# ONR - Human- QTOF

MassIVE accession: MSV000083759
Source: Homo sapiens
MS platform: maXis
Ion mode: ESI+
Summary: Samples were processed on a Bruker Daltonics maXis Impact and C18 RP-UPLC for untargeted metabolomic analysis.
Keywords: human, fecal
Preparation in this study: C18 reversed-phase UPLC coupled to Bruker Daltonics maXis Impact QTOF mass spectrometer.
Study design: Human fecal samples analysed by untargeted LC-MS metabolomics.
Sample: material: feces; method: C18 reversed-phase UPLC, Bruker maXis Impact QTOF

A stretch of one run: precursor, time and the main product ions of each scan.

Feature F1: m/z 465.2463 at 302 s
165.088 8
207.097 7
251.126 13
349.164 9
349.197 7
363.183 7
449.248 8
463.233 54
463.266 100
465.247 87

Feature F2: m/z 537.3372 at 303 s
251.124 6
319.188 4
419.203 3
419.242 3
477.251 3
477.281 5
534.305 4
535.290 69
535.320 71
537.339 100

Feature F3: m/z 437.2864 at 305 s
377.230 3
417.259 7
419.242 4
419.277 11
420.283 3
434.223 4
434.261 4
435.237 100
435.269 84
437.287 82

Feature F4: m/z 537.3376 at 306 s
125.095 5
251.124 7
319.189 6
419.243 15
477.278 5
534.282 8
534.307 8
535.290 91
535.321 97
537.337 100

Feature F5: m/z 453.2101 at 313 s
209.079 7
251.125 11
291.157 5
309.167 10
335.184 9
433.256 9
434.261 4
450.252 7
451.266 73
453.210 100

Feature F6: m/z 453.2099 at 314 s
209.078 4
235.096 5
251.126 11
291.157 5
309.168 11
335.183 7
433.256 13
450.254 8
451.266 100
453.209 58

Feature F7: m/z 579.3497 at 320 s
337.197 4
363.213 4
437.249 5
463.268 10
465.283 8
521.311 6
523.323 5
576.323 6
577.335 62
579.349 100

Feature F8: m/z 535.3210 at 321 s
249.145 5
335.183 5
379.210 4
419.205 7
419.241 10
477.279 6
517.300 4
533.275 37
533.306 45
535.322 100

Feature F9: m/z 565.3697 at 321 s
151.075 2
249.146 1
305.136 2
351.177 2
379.204 1
447.275 3
505.316 2
562.343 6
563.354 66
565.370 100

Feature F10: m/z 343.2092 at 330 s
95.086 10
123.080 13
125.095 15
133.102 11
135.080 10
137.059 12
149.096 10
153.091 10
156.082 10
343.208 100

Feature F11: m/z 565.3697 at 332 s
125.095 2
279.159 2
349.162 3
447.273 4
505.310 3
562.340 9
563.355 97
565.370 100

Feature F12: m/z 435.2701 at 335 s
125.096 4
167.107 3
249.147 6
309.168 3
317.174 4
417.260 5
419.241 3
433.223 36
433.255 75
435.271 100

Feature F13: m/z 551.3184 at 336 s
125.096 13
290.212 26
335.183 19
349.194 7
382.260 9
548.293 9
548.363 18
549.304 87
549.373 100
551.320 84

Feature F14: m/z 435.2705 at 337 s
195.100 1
249.146 3
317.170 2
389.226 2
417.231 2
417.260 3
419.239 2
433.223 18
433.256 35
435.271 100

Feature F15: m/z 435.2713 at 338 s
125.097 1
249.147 4
317.169 1
333.203 1
389.232 2
417.260 2
419.237 1
433.227 10
433.255 22
435.272 100

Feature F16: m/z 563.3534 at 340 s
251.125 5
363.216 4
447.272 4
449.287 3
505.312 4
507.326 3
545.342 2
560.327 3
561.339 45
563.355 100

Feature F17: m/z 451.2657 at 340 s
149.096 6
191.104 9
193.119 17
351.213 15
431.245 6
448.243 8
448.272 9
449.251 100
449.283 58
451.265 99

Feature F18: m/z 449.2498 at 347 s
163.112 8
209.114 9
227.128 9
261.145 7
265.142 9
335.184 10
433.255 12
447.236 64
447.270 100
449.252 99

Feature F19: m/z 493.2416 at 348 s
125.096 6
171.102 5
245.140 5
249.109 58
250.113 8
305.136 29
490.282 5
491.262 25
491.291 22
493.241 100

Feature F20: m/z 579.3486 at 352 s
363.213 10
435.236 6
437.249 11
461.251 9
463.266 17
464.270 6
521.309 11
576.325 12
577.334 88
579.349 100

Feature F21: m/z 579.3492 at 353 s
363.214 7
437.253 13
461.249 9
463.267 18
464.271 6
519.291 7
521.309 11
576.324 13
577.334 86
579.349 100

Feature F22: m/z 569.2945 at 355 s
125.096 8
227.128 9
251.123 9
381.188 15
395.204 9
409.218 9
566.374 74
567.315 34
567.365 27
569.294 100

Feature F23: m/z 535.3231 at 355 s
249.146 10
309.168 9
335.183 9
377.192 8
393.222 11
419.238 13
477.282 9
533.306 76
533.377 15
535.323 100

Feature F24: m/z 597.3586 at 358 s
125.096 4
227.127 5
245.139 5
267.119 4
353.231 11
379.206 7
409.257 15
594.335 15
595.343 43
597.359 100

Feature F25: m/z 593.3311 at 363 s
125.096 19
171.102 17
227.128 44
245.138 24
335.185 14
377.196 27
379.206 14
409.182 16
591.318 83
593.331 100

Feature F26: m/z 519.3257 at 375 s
125.096 5
163.111 4
191.103 4
227.127 6
265.144 4
335.185 4
403.212 4
517.280 48
517.312 65
519.329 100

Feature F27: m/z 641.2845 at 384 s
227.060 13
227.128 90
228.130 12
245.068 17
263.081 20
453.179 95
454.184 23
471.191 39
639.339 38
641.285 100

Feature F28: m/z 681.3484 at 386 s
227.128 4
267.121 7
437.214 8
455.223 3
493.241 15
494.243 5
678.399 4
679.353 11
679.410 9
681.347 100

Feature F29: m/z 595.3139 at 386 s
125.097 8
137.060 13
227.127 7
407.201 11
421.217 6
437.214 7
592.321 12
592.354 12
593.330 75
595.313 100

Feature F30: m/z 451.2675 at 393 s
107.086 6
211.094 16
263.162 78
264.164 12
333.201 7
335.184 7
403.236 6
448.275 10
449.287 100
451.265 66

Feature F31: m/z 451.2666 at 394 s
107.086 6
133.103 7
135.081 9
211.095 6
263.161 33
264.161 11
335.183 11
448.273 10
449.288 100
451.268 63

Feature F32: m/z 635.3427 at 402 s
125.097 3
227.128 8
249.109 21
409.220 5
447.232 12
448.242 3
475.232 6
632.353 8
633.360 35
635.342 100

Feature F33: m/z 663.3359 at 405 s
171.102 2
211.094 3
227.128 5
249.109 15
437.215 8
475.232 16
476.235 4
660.377 2
661.393 7
663.336 100

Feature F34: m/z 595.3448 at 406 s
125.096 6
209.115 6
227.126 7
275.125 14
407.244 12
409.218 9
435.233 9
592.356 11
593.332 46
595.344 100

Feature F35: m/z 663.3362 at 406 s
171.101 3
211.092 4
227.127 8
249.110 19
437.216 10
438.220 3
475.231 18
476.234 5
661.391 10
663.335 100

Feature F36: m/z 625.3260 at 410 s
393.972 3
435.236 7
437.214 5
477.990 5
540.007 13
558.018 4
622.029 100
623.032 27
623.341 42
625.323 22

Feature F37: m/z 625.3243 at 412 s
393.971 3
437.218 3
475.995 3
477.989 4
540.006 12
558.014 4
622.029 100
623.032 25
623.343 15
625.321 22

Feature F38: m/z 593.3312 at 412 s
125.096 8
165.090 7
227.127 9
275.126 29
405.231 8
575.331 9
590.341 16
591.319 58
591.349 73
593.331 100

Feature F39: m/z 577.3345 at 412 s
107.084 10
125.096 12
227.128 15
277.178 9
361.199 10
419.240 13
463.266 12
574.346 13
575.318 77
577.334 100

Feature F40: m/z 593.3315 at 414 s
125.096 11
227.127 10
275.124 22
435.232 7
435.274 8
575.317 9
590.340 22
591.317 57
591.349 84
593.331 100

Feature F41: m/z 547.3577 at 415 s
125.096 4
193.119 4
227.127 5
405.262 3
431.274 4
433.256 3
489.315 4
544.335 6
545.345 63
547.359 100

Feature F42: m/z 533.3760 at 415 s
109.101 3
125.096 4
135.080 3
171.103 3
227.128 5
245.140 6
419.240 5
530.350 8
531.365 85
533.379 100

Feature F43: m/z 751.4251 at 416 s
171.099 6
227.126 18
351.220 6
423.200 9
563.325 6
565.328 7
748.404 14
748.446 15
749.426 60
751.420 100

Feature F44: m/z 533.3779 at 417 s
125.096 4
149.096 3
191.105 3
227.130 4
333.205 2
417.224 2
419.239 7
530.353 7
531.365 78
533.380 100

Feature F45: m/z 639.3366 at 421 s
211.093 4
225.110 6
227.127 5
437.215 9
451.231 19
452.233 5
465.247 4
636.376 3
637.358 24
639.336 100

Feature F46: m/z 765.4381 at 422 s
171.102 4
227.129 9
351.212 3
437.219 7
577.337 10
578.344 3
579.349 6
762.430 7
763.427 28
765.438 100

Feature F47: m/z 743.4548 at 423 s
125.096 22
171.101 37
227.127 100
245.139 22
293.211 19
397.224 31
415.232 45
740.414 22
740.455 21
741.429 28

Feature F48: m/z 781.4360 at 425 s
125.095 9
171.100 7
227.127 22
437.216 7
593.326 9
595.315 7
777.447 8
778.428 21
779.421 74
781.432 100

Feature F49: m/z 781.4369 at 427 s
125.095 8
171.101 10
227.129 17
245.139 8
415.232 8
437.215 8
777.474 7
778.434 21
779.442 82
781.438 100

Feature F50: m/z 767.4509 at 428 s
153.090 4
171.101 5
227.127 19
437.218 7
577.304 6
577.337 8
579.328 5
764.434 20
765.429 100
767.451 70

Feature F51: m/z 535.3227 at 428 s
125.095 7
171.102 5
249.149 4
275.200 6
347.219 30
348.221 4
532.368 28
533.312 43
533.377 100
535.324 50

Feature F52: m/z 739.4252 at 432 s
171.102 6
227.127 24
245.139 6
291.195 6
397.226 6
551.316 7
579.327 5
736.433 20
737.427 64
739.423 100

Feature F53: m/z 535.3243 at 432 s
125.096 12
193.124 7
227.128 10
347.219 23
348.227 6
417.258 7
532.368 41
533.345 90
533.378 100
535.324 67

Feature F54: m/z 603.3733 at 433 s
97.101 22
125.096 57
153.090 20
171.101 52
189.114 20
227.128 67
369.228 31
387.237 26
443.267 26
601.366 100

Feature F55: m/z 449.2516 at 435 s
109.103 5
165.088 9
249.106 6
307.151 9
331.189 6
333.204 22
335.219 9
389.271 6
447.272 62
449.253 100

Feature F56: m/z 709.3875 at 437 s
121.101 4
125.096 6
171.102 4
227.129 9
365.136 100
366.138 20
521.271 3
706.441 9
707.406 31
709.383 36

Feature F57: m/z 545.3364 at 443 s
125.096 51
157.086 54
171.101 65
213.112 100
227.127 95
357.227 58
371.242 59
383.207 60
401.216 47
543.330 58

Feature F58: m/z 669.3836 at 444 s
171.103 10
227.128 11
365.135 9
435.234 12
451.231 10
623.340 100
624.344 34
666.407 18
667.370 94
669.385 42

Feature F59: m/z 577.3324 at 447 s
125.096 9
171.102 7
209.079 7
227.126 12
331.189 24
387.216 11
391.211 14
574.332 12
575.320 100
577.335 62

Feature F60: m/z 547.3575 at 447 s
125.096 4
209.078 3
227.127 3
331.192 3
345.211 4
403.246 6
431.276 4
544.336 3
545.343 49
547.360 100

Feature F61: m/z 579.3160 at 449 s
171.102 3
209.078 19
227.129 4
391.209 14
392.210 4
393.225 7
435.201 6
576.326 18
577.333 33
579.315 100

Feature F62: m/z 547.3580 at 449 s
125.096 5
337.236 4
345.202 7
347.218 4
403.245 10
405.258 5
431.276 5
544.332 6
545.344 60
547.360 100

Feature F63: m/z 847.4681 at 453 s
125.095 2
171.102 2
227.129 6
591.223 5
659.359 2
685.420 2
843.495 2
844.500 4
845.479 15
847.468 100

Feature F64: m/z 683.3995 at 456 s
211.093 4
227.128 6
437.216 5
449.252 16
637.357 100
638.359 39
639.364 7
680.424 8
681.416 16
683.404 27

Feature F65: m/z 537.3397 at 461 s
125.096 11
133.099 7
227.126 5
245.145 6
291.194 9
293.211 7
349.236 7
534.346 25
535.325 99
537.342 100

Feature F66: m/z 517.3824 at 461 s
83.087 5
125.096 13
171.100 7
227.128 15
245.138 11
311.258 6
327.251 5
514.356 6
515.371 100
517.384 97

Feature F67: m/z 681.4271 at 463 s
125.096 8
171.102 6
189.113 6
227.127 15
277.218 5
437.212 7
493.274 13
678.431 26
679.422 76
681.424 100

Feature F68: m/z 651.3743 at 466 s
107.086 5
209.115 7
227.125 7
239.126 7
435.236 9
463.266 14
465.246 12
648.411 18
649.437 66
651.374 100

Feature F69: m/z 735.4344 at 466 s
227.128 10
321.206 8
423.229 4
439.230 11
465.248 4
547.325 6
577.332 6
732.454 16
733.434 45
735.432 100

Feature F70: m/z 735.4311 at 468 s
109.100 5
151.111 6
227.129 16
437.215 5
439.228 6
547.327 7
577.336 7
732.442 22
733.442 75
735.437 100

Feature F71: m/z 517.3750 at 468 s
125.095 5
133.101 4
171.100 4
227.127 10
245.138 13
401.226 4
514.353 9
515.301 18
515.371 100
517.377 88

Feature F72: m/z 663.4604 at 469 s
123.043 2
125.094 2
171.103 2
213.113 2
227.127 3
545.345 6
547.353 4
660.413 6
661.421 24
663.463 100

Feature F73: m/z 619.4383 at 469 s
393.969 11
413.977 8
415.973 7
455.988 10
475.996 13
477.989 20
540.005 55
558.016 17
617.368 18
619.439 100

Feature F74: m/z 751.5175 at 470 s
125.096 3
167.106 3
193.121 5
227.127 6
409.221 3
437.210 3
565.369 3
748.458 10
749.445 41
751.516 100

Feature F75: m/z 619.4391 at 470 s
393.970 9
413.976 5
415.975 4
455.987 9
475.995 8
477.989 18
540.007 42
558.015 12
617.370 13
619.438 100

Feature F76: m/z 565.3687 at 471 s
125.094 6
211.095 5
347.218 5
447.269 7
449.287 6
547.358 18
562.344 18
562.396 15
563.354 96
565.371 100

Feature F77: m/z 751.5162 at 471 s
125.096 4
171.100 5
189.108 2
209.117 3
227.127 8
419.245 2
609.332 3
748.431 12
749.446 36
751.517 100

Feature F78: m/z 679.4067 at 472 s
193.123 8
227.127 9
265.176 6
437.212 5
491.299 13
535.322 5
561.341 8
676.414 17
677.428 70
679.408 100

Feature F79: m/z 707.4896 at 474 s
125.096 5
171.101 4
227.129 5
275.201 3
519.330 4
547.357 4
663.372 4
704.437 9
705.440 29
707.492 100

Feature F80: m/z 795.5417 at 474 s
125.095 2
171.101 2
193.121 2
227.128 7
241.143 2
293.208 2
791.477 2
792.460 8
793.467 33
795.544 100

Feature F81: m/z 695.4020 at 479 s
211.094 7
227.127 7
281.171 8
437.215 12
507.294 12
508.300 6
692.410 10
692.436 13
693.419 42
695.403 100

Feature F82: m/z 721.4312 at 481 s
125.095 9
227.127 17
249.109 10
535.359 9
563.348 7
675.371 22
676.377 15
677.379 12
718.426 32
719.441 100

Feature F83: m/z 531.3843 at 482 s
189.165 1
201.160 1
261.144 1
413.269 1
415.283 1
471.311 1
473.323 1
528.337 1
529.349 10
531.386 100

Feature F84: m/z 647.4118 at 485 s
109.104 8
163.109 7
227.128 12
529.347 10
531.332 8
531.365 10
644.389 11
644.428 15
645.397 100
647.410 99

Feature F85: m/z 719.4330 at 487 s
125.096 16
189.115 8
193.123 14
227.127 16
291.200 8
331.187 7
561.335 8
716.447 25
717.427 99
719.438 100

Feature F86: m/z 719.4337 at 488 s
109.100 6
171.102 12
193.121 18
227.127 15
291.195 20
397.228 6
535.332 11
716.455 17
717.427 79
719.434 100

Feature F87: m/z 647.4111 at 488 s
195.098 6
245.141 6
277.177 6
335.217 6
529.309 6
529.353 11
531.367 10
644.420 16
645.402 77
647.417 100

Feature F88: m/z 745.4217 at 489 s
171.099 7
189.109 6
227.127 10
245.137 6
331.194 12
437.213 9
557.304 15
742.451 19
743.438 43
745.418 100

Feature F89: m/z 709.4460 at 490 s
97.102 7
149.095 7
171.100 7
227.129 15
275.200 7
521.340 7
706.430 34
707.431 77
707.488 100
709.445 88

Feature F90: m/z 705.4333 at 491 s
191.104 7
227.128 15
437.211 7
521.340 8
545.347 12
547.351 8
689.430 6
702.455 22
703.439 100
705.431 93

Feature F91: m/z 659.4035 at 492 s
125.095 17
171.105 18
193.122 12
227.128 26
545.346 27
547.356 21
656.410 23
657.401 71
657.422 73
659.411 100

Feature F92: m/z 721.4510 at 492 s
227.126 6
351.214 6
503.295 4
533.350 6
547.372 4
563.357 6
717.473 5
718.452 27
719.438 86
721.447 100

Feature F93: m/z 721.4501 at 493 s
125.096 7
171.103 6
227.127 12
277.180 5
319.188 6
533.307 6
535.333 6
718.454 41
719.441 95
721.452 100

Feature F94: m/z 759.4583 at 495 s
125.095 31
171.102 35
189.113 20
227.127 41
397.223 26
443.268 20
613.358 28
756.465 17
757.448 90
759.462 100

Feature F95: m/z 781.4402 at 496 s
227.126 8
465.248 10
653.352 20
654.358 10
777.463 9
777.520 9
778.449 22
778.490 26
779.477 62
781.440 100

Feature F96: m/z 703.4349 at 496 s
189.111 9
227.128 15
359.218 9
515.329 10
545.347 18
547.356 9
700.409 18
700.450 13
701.431 87
703.437 100

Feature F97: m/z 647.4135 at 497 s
317.167 6
431.281 6
503.333 7
529.349 13
530.349 12
531.361 13
644.385 15
644.420 11
645.400 78
647.414 100

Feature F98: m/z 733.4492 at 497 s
133.101 7
153.091 7
171.101 7
193.119 7
227.126 12
417.226 6
713.445 6
730.446 23
731.456 76
733.458 100

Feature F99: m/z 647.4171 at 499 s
317.175 5
405.261 6
431.280 6
529.353 17
531.357 10
533.340 6
644.385 13
645.395 70
645.426 58
647.417 100

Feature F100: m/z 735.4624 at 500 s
227.126 4
281.171 5
375.208 4
417.226 8
547.367 4
717.464 7
732.470 20
733.436 65
733.481 55
735.468 100
